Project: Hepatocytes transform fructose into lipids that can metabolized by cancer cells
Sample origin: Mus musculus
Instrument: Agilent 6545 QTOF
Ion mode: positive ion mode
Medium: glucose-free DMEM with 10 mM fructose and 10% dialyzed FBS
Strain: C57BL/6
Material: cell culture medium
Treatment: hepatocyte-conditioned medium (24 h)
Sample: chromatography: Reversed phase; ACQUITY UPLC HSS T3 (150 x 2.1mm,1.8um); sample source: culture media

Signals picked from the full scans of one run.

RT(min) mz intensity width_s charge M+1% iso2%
12.84 269.3 4.3e2 6 - - -
12.85 191.2 3.1e2 4 - - -
12.85 654.8 2.5e2 4 - - -
12.87 880.7 3.0e2 5 - - -
12.89 716.4 2.7e2 5 - - -
12.91 792.8 4.1e2 17 - - -
12.92 682.8 4.9e2 83 - - -
12.94 236.9 3.2e2 3 - - -
12.94 434.8 3.1e2 5 - - -
12.95 704.5 2.8e2 6 - - -
13.01 796.6 3.0e2 3 - - -
13.01 616.5 2.8e2 4 - - -
13.03 508.5 5.2e2 7 - - -
13.06 434.8 3.8e2 8 - - -
13.07 484.4 4.1e2 25 - - -
13.07 456.8 3.7e2 13 - - -
13.07 858.7 3.3e2 14 - - -
13.08 702.2 4.0e2 4 - - -
13.09 836.8 3.6e2 39 - - -
13.09 716.4 3.2e2 13 - - -
13.09 703.2 3.0e2 3 - - -
13.10 660.5 2.9e2 6 - - -
13.11 654.8 2.9e2 7 - - -
13.13 902.7 3.0e2 4 - - -
13.14 456.8 3.2e2 6 - - -
13.14 163.0 2.5e2 4 - - -
13.18 303.3 5.0e2 4 - - -
13.18 792.8 4.1e2 3 - - -
13.20 156.1 5.4e2 6 - - -
13.20 212.2 5.2e2 5 - - -
13.20 170.2 5.1e2 6 - - -
13.20 268.3 4.5e2 4 - - -
13.21 198.2 5.3e2 6 - - -
13.21 240.2 4.9e2 7 - - -
13.21 796.6 3.8e2 9 - - -
13.21 382.4 3.3e2 2 - - -
13.22 184.2 4.7e2 6 - - -
13.23 804.5 4.4e2 98 - - -
13.24 892.5 3.8e2 25 - - -
13.24 226.2 3.6e2 7 - - -
13.24 464.4 3.5e2 4 - - -
13.25 332.9 2.8e2 4 - - -
13.26 469.4 3.6e2 5 - - -
13.26 434.8 3.3e2 8 - - -
13.28 442.3 3.6e2 5 - - -
13.28 704.5 3.3e2 17 - - -
13.29 669.4 4.6e2 6 - - -
13.29 520.4 2.9e2 4 - - -
13.29 744.5 2.6e2 4 - - -
13.30 726.5 5.7e2 5 - - -
13.30 792.8 3.8e2 20 - - -
13.31 936.6 3.1e2 3 - - -
13.33 660.8 5.5e2 64 - - -
13.35 880.7 2.4e2 5 - - -
13.40 632.8 2.5e2 3 - - -
13.42 236.9 3.4e2 4 - - -
13.43 456.8 3.7e2 13 - - -
13.43 752.6 4.3e2 27 - - -
13.46 716.4 3.3e2 14 - - -
13.48 507.4 4.2e2 15 - - -
13.48 848.5 3.1e2 3 - - -
13.52 616.5 4.3e2 42 - - -
13.52 520.4 4.6e2 15 - - -
13.55 528.4 4.2e2 30 - - -
13.57 434.8 2.3e2 2 - - -
13.57 848.5 4.1e2 63 - - -
13.57 716.4 3.1e2 5 - - -
13.61 456.8 4.3e2 6 - - -
13.61 704.5 3.0e2 16 - - -
13.62 214.9 4.0e2 7 - - -
13.62 507.4 3.8e2 6 - - -
13.62 236.9 3.9e2 12 - - -
13.62 484.4 3.3e2 7 - - -
13.67 708.6 4.3e2 23 - - -
13.68 892.5 3.7e2 12 - - -
13.69 716.4 3.2e2 4 - - -
13.70 456.8 3.9e2 31 - - -
13.72 660.5 3.7e2 16 - - -
13.74 517.4 3.2e2 4 - - -
13.80 484.8 3.4e2 5 - - -
13.81 440.4 3.1e2 6 - - -
13.86 434.8 4.6e2 17 - - -
13.89 704.5 3.5e2 11 - - -
13.90 836.8 2.9e2 4 - - -
13.91 484.4 5.3e2 10 - - -
13.91 892.5 3.9e2 42 - - -
13.97 572.4 4.6e2 50 - - -
13.97 339.3 3.0e2 7 - - -
14.01 163.0 2.6e2 5 - - -
14.02 716.4 3.4e2 22 - - -
14.06 440.4 3.7e2 8 - - -
14.06 366.4 3.4e2 5 - - -
14.10 352.9 3.0e2 3 - - -
14.12 748.5 2.5e2 4 - - -
14.14 468.4 5.3e2 5 - - -
14.16 344.3 5.2e2 6 - - -
14.17 660.5 2.9e2 4 - - -
14.18 236.9 3.1e2 5 - - -
14.20 515.4 3.6e2 6 - - -
14.21 842.6 4.8e2 4 1 65 -
